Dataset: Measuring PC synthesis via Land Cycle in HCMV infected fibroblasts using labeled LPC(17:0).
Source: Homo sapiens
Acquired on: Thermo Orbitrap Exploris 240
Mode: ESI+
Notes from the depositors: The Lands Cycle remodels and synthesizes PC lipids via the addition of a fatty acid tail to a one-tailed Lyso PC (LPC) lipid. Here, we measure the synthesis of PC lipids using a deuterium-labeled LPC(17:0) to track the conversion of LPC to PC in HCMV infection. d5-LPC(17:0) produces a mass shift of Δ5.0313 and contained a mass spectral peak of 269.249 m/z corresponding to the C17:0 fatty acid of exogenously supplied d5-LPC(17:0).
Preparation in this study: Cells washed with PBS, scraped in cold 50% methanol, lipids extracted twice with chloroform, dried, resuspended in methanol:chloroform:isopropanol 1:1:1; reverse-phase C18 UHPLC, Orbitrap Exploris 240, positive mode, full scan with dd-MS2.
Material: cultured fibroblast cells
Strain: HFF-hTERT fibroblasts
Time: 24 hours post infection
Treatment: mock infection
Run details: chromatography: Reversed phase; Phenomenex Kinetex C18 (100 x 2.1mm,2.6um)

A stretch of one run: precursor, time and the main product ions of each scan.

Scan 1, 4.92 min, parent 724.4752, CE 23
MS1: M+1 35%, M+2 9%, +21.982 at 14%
171.010	47
184.073	999
335.783	53
360.832	47
563.360	145
624.661	56
647.453	99
675.446	107
677.367	51
690.470	492

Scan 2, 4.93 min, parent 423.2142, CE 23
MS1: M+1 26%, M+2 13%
65.977	22
202.078	133
228.970	25
396.715	21
423.215	999

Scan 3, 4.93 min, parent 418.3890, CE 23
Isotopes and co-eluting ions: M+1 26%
67.924	64
90.966	69
108.959	72
186.199	67
202.078	514
228.964	80
305.840	69
307.109	244
363.172	999
364.176	102

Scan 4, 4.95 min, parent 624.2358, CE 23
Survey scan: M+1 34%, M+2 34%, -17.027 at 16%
184.073	999
202.078	729
223.987	134
228.959	147
228.972	249
233.965	120
491.164	139

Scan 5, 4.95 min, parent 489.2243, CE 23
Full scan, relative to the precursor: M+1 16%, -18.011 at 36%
56.053	26
64.025	28
93.910	27
202.078	166
228.966	47
332.199	24
377.188	36
400.984	32
411.779	26
489.226	999

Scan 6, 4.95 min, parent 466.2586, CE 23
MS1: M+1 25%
50.963	851
179.094	990
228.963	999
348.091	964

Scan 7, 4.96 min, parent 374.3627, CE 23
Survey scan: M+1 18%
326.342	9
374.362	999

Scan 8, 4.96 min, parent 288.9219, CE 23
90.977	427
108.846	247
127.169	269
234.073	262
240.255	270
255.806	288
256.264	999
257.268	400

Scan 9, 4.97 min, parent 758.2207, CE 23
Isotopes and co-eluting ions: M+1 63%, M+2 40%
221.085	173
239.096	174
281.051	524
299.061	999
341.018	177
355.070	519
359.028	471
415.037	482
429.089	700
503.108	681

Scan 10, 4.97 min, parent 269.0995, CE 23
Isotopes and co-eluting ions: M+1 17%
51.076	10
57.920	9
95.086	10
126.170	10
152.981	9
228.971	21
269.099	999

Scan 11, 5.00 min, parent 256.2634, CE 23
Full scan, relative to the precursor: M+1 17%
256.263	999

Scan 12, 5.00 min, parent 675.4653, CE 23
134.088	20
184.073	999
185.077	33
222.089	22
228.958	26
228.971	47
238.024	22
247.134	20
278.231	24
512.368	24

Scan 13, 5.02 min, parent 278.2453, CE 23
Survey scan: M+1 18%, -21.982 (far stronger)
59.005	25
114.850	25
228.966	77
278.245	999

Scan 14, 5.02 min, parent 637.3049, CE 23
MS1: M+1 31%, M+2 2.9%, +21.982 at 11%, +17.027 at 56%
184.073	26
393.086	13
525.179	109
581.242	999
582.246	15
637.304	809

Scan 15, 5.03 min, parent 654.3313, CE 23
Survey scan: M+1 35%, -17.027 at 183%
86.045	119
96.058	131
107.077	123
148.963	126
169.047	142
184.073	999
228.963	174
368.062	158
598.174	148
622.403	193

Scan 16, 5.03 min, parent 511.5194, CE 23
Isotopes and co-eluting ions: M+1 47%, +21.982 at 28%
68.066	536
189.078	556
228.963	999
316.676	510
391.321	894
413.722	564
460.984	512

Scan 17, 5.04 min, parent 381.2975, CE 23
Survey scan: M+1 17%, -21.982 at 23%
104.860	17
211.102	16
381.298	999

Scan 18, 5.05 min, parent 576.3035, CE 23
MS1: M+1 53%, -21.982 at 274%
63.013	16
88.978	18
184.073	154
185.077	21
186.078	24
200.142	17
298.162	20
365.145	20
515.249	39
576.304	999

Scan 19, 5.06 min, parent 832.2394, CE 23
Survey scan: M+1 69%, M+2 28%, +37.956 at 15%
184.074	103
221.085	178
239.095	128
281.051	134
299.062	227
355.070	999
355.095	100
415.038	142
429.088	99
503.105	97

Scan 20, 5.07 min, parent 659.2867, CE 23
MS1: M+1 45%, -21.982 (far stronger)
89.051	11
89.060	30
133.086	23
171.188	11
177.113	11
184.074	17
228.967	27
262.988	13
601.843	12
659.286	999

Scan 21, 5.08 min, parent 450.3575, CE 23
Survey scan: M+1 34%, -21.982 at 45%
51.031	957
54.933	866
75.004	917
88.947	881
107.857	979
384.870	860
423.957	999

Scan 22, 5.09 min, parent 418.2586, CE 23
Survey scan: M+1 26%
57.958	516
152.172	568
202.089	999
238.732	617
303.081	578
350.659	482
400.401	615

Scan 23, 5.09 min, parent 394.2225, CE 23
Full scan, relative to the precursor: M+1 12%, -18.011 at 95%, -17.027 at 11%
72.999	886
135.105	818
157.014	742
228.965	999

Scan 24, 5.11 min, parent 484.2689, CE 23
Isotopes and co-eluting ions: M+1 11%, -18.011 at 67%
129.091	106
193.092	112
428.289	119
484.276	999

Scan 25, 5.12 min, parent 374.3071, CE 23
326.342	999

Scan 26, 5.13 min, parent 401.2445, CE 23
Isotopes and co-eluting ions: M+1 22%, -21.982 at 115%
59.979	6
99.982	7
145.048	14
165.019	11
202.066	12
203.783	7
203.820	9
228.967	13
359.986	7
401.245	999

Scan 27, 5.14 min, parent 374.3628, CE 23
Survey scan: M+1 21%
326.341	7
374.362	999

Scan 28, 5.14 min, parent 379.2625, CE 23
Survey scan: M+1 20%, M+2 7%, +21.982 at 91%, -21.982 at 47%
71.936	9
126.474	11
182.873	8
379.262	999

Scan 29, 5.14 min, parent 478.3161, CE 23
104.960	983
110.989	962
115.945	925
143.935	904
251.076	927
288.115	876
358.128	895
389.320	876
404.733	894
454.336	999

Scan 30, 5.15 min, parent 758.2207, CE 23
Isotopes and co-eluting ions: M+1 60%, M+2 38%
221.085	220
239.095	157
281.051	448
299.061	999
341.018	204
355.070	525
359.028	451
415.036	457
429.089	630
503.107	535

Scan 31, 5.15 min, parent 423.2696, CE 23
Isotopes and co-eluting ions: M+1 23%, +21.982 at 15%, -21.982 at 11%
58.017	16
73.974	15
93.954	16
142.059	15
202.066	24
221.744	20
228.966	27
360.887	15
405.737	17
423.271	999

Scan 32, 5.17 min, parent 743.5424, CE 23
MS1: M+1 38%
184.074	501
222.006	338
228.970	999
234.896	369
357.701	363
391.771	357
434.205	376
475.879	388
585.745	347
624.677	369

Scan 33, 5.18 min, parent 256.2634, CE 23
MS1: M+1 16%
256.263	999

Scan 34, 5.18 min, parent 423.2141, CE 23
70.935	20
80.028	23
228.968	29
423.214	999

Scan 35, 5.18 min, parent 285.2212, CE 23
284.295	37
285.221	153
285.298	999

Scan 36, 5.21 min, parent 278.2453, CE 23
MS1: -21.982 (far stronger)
87.981	99
162.171	84
170.012	86
176.881	77
191.955	65
228.966	224
278.245	999

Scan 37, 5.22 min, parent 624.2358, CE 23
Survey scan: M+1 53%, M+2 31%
82.019	368
107.930	305
120.128	332
139.971	313
146.123	345
184.073	999
228.967	715
401.025	404

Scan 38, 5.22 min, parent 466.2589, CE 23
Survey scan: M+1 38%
97.966	995
193.126	999
209.815	936
277.202	954
433.517	917

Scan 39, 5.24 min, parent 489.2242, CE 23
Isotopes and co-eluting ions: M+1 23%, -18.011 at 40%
72.925	19
88.978	37
175.891	29
226.807	21
377.186	36
400.986	42
418.995	30
433.250	33
480.328	22
489.225	999

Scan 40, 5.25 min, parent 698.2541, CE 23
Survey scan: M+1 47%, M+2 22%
106.009	259
137.014	259
184.073	564
221.084	262
228.968	999
236.205	319
239.095	407
289.273	266
369.122	268
624.693	284

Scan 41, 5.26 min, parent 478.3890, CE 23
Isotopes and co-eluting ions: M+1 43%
53.917	699
71.975	704
118.955	730
228.972	999
233.961	749
307.270	707

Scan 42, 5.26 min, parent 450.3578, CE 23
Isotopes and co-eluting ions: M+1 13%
52.954	391
85.872	436
134.113	474
141.970	536
228.967	999
416.198	578

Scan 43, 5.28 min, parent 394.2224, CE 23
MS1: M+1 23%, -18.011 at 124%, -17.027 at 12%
155.024	448
228.963	999

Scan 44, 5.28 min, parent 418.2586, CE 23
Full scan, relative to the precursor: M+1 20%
103.884	882
228.962	999
241.927	877
317.974	768

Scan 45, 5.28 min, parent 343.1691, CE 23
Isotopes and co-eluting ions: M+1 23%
65.943	991
293.265	938
326.110	999

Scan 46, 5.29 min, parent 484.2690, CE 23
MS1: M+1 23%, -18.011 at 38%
58.012	81
88.978	124
111.043	80
184.186	87
202.089	165
217.852	84
228.966	137
327.054	95
428.289	98
484.275	999

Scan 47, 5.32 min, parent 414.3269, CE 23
64.063	12
79.049	10
119.086	9
119.859	10
171.006	15
228.966	15
283.111	10
301.141	35
302.144	91
414.326	999

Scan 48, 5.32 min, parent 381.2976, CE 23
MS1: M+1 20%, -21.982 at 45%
88.978	36
169.121	19
202.066	42
228.964	58
381.298	999

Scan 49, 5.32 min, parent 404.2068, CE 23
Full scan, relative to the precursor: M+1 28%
58.068	828
79.992	838
89.898	862
116.018	800
134.175	798
141.839	869
228.964	902
275.186	999

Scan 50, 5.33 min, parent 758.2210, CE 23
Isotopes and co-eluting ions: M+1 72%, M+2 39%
184.074	155
221.085	218
239.095	204
281.051	422
299.062	999
355.070	525
359.028	434
415.036	433
429.088	722
503.108	565

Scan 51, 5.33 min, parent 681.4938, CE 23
155.099	259
177.112	576
184.074	458
185.077	253
202.089	327
221.138	999
228.960	269
228.972	230
265.165	265
341.342	250

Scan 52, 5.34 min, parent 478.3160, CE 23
55.078	536
73.010	582
84.975	517
228.967	999
258.759	539
301.337	658
321.879	626
363.365	572
385.369	608

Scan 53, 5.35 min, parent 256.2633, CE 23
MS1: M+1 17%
256.263	999

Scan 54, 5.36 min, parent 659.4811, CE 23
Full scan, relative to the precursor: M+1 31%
177.112	999
184.073	832
199.126	305
221.138	720
228.965	346
243.151	267
265.164	323
309.191	282
428.692	156
643.462	260

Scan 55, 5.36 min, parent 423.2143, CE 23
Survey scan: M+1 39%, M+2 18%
104.111	21
220.022	25
284.049	25
311.855	24
341.363	24
423.214	999

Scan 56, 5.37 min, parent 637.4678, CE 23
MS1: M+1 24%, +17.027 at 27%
133.086	999
177.112	444
184.074	497
199.126	388
221.139	400
243.151	153
265.164	140
341.343	255
385.369	183
397.245	140

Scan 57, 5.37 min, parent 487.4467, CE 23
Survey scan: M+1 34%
84.975	431
88.913	351
88.978	434
89.863	410
152.084	355
228.961	559
244.902	349
397.283	359
445.269	999
469.180	765

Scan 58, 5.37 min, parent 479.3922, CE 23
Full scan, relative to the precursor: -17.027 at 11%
78.049	468
88.978	463
202.089	999
340.682	436

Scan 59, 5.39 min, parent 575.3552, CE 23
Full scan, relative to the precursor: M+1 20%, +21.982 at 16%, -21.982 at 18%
131.950	23
198.072	21
228.964	64
236.109	22
308.265	25
323.393	22
575.354	999

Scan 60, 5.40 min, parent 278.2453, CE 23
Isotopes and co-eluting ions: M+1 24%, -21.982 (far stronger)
59.961	73
67.043	95
81.117	87
147.990	82
149.023	97
202.184	82
228.967	244
278.245	999

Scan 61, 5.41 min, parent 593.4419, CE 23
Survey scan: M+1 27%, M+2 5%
133.086	999
177.112	774
199.126	391
221.139	385
228.959	135
228.971	127
243.151	127
265.166	138
341.341	137
353.216	128

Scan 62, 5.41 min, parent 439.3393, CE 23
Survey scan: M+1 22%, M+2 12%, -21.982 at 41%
85.954	13
106.045	13
228.966	21
289.120	15
301.093	15
353.248	30
439.340	999

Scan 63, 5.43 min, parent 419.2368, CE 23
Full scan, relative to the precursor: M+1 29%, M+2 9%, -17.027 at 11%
61.979	336
97.120	349
148.104	351
195.137	341
202.089	678
228.972	385
332.827	378
363.173	999
388.657	398

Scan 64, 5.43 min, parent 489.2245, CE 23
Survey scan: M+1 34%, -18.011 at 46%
62.894	20
106.129	21
194.975	19
228.963	20
301.176	20
377.187	26
418.997	34
433.253	62
482.744	22
489.225	999

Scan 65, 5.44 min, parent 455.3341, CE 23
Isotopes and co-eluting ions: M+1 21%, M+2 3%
130.125	5
455.334	999

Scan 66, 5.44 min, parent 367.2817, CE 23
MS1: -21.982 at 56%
67.974	38
83.085	39
146.854	43
228.960	66
228.972	60
255.978	37
309.105	35
367.282	999

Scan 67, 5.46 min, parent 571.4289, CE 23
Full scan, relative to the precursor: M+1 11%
133.086	724
177.113	379
198.799	152
199.125	188
202.078	999
203.085	125
221.140	418
228.966	141
476.896	146

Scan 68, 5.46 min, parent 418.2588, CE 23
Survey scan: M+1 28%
137.101	368
149.196	426
228.756	440
228.962	590
228.975	430
249.812	398
253.964	372
274.225	999

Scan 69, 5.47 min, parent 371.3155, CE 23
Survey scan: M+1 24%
56.915	290
64.985	267
153.039	314
217.769	294
228.972	512
285.010	537
355.070	999

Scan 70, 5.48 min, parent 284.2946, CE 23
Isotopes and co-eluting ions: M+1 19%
202.077	8
284.295	999

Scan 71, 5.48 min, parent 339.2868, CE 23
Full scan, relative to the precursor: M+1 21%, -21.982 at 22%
304.308	9
322.318	11
339.287	999

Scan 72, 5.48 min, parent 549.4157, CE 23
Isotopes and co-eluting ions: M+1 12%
183.203	390
199.162	410
221.138	713
228.968	672
274.141	401
549.415	999

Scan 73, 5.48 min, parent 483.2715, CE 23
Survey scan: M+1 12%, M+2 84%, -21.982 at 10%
89.060	450
283.769	429
428.289	673
437.793	464
467.357	999

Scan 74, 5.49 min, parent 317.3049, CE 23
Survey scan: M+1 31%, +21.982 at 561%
155.163	560
164.184	513
180.175	486
228.961	999
228.972	502
262.112	495
270.875	516
310.693	538

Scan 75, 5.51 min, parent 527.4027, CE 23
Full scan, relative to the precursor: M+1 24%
144.918	274
266.177	296
459.200	999

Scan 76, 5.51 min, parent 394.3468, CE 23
88.978	25
171.868	21
192.836	23
228.961	42
341.758	20
394.347	999

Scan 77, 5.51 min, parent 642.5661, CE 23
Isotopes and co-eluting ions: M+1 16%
90.058	507
184.074	461
191.107	723
202.066	999
219.876	440
265.219	478
433.702	402
457.337	488
473.876	458

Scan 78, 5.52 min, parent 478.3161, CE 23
67.036	672
109.021	772
185.082	999
438.482	771

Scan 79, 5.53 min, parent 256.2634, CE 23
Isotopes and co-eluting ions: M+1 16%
256.263	999

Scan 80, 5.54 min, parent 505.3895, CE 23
162.965	724
228.965	999
265.726	738
417.035	778

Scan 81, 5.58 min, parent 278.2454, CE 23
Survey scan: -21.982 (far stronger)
59.033	116
60.025	153
149.023	217
219.826	122
228.966	426
253.819	141
278.245	999

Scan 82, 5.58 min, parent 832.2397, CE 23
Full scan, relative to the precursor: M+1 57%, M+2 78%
149.045	120
184.073	567
228.962	131
239.095	126
281.051	178
299.062	292
355.070	999
359.028	165
415.038	121
429.089	176

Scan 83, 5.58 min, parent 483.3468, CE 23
73.029	146
90.977	213
94.017	160
223.225	160
301.212	192
407.296	178
427.252	148
427.282	880
483.347	999

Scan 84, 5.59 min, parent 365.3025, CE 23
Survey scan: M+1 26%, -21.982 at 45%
365.302	999

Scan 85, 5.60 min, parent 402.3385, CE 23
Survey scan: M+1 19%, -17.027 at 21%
67.037	315
71.940	303
104.002	290
402.344	999

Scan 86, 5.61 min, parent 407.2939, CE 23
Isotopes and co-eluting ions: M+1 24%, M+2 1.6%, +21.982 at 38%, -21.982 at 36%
407.165	12
407.294	999

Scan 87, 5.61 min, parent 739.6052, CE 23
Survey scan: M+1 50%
132.836	366
144.014	372
184.074	977
202.089	573
337.360	365
381.297	589
399.294	859
619.287	395
665.554	999
720.405	425

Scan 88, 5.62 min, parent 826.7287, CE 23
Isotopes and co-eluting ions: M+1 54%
102.128	999
103.131	16

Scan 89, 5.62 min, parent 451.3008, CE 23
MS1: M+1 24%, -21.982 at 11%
228.970	7
451.301	999

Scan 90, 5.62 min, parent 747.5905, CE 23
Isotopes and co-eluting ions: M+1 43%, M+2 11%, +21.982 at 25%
747.591	999

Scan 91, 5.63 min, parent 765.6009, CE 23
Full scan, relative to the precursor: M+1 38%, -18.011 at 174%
162.868	121
184.074	374
228.966	141
381.299	228
381.363	124
407.294	389
546.849	125
692.478	224
735.554	160
747.591	999

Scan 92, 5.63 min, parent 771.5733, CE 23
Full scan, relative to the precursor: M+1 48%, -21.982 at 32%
91.010	19
184.073	48
202.089	35
295.104	21
338.075	19
338.190	33
339.195	24
342.309	32
754.614	33
771.584	999

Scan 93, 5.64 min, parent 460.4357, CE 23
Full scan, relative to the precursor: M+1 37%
64.968	445
112.052	479
129.075	509
157.194	487
228.959	452
341.236	999
373.215	494

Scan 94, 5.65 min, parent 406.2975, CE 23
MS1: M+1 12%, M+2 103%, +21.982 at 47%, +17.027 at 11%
50.963	14
111.913	14
114.946	13
228.970	12
239.046	12
284.289	14
306.122	12
406.297	999

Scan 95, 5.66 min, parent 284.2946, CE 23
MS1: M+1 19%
284.295	999

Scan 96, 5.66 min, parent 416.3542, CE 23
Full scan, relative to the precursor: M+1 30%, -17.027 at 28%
134.907	573
175.182	609
228.964	999
235.228	651
265.708	683

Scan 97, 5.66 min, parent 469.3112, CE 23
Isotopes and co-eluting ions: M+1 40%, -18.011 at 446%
141.890	46
199.058	46
228.962	59
393.971	43
402.686	43
407.294	999
407.325	74
408.300	43
451.301	714
469.316	127

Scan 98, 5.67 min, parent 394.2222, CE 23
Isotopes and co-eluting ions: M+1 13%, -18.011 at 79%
152.154	574
172.967	595
225.743	566
228.962	999

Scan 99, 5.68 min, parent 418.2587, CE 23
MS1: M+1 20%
300.094	942
318.307	749
348.976	999

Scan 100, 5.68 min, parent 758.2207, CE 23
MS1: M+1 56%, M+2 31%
184.073	516
221.085	207
239.095	184
281.051	621
299.062	999
355.071	464
359.028	421
415.036	517
429.089	678
503.107	640
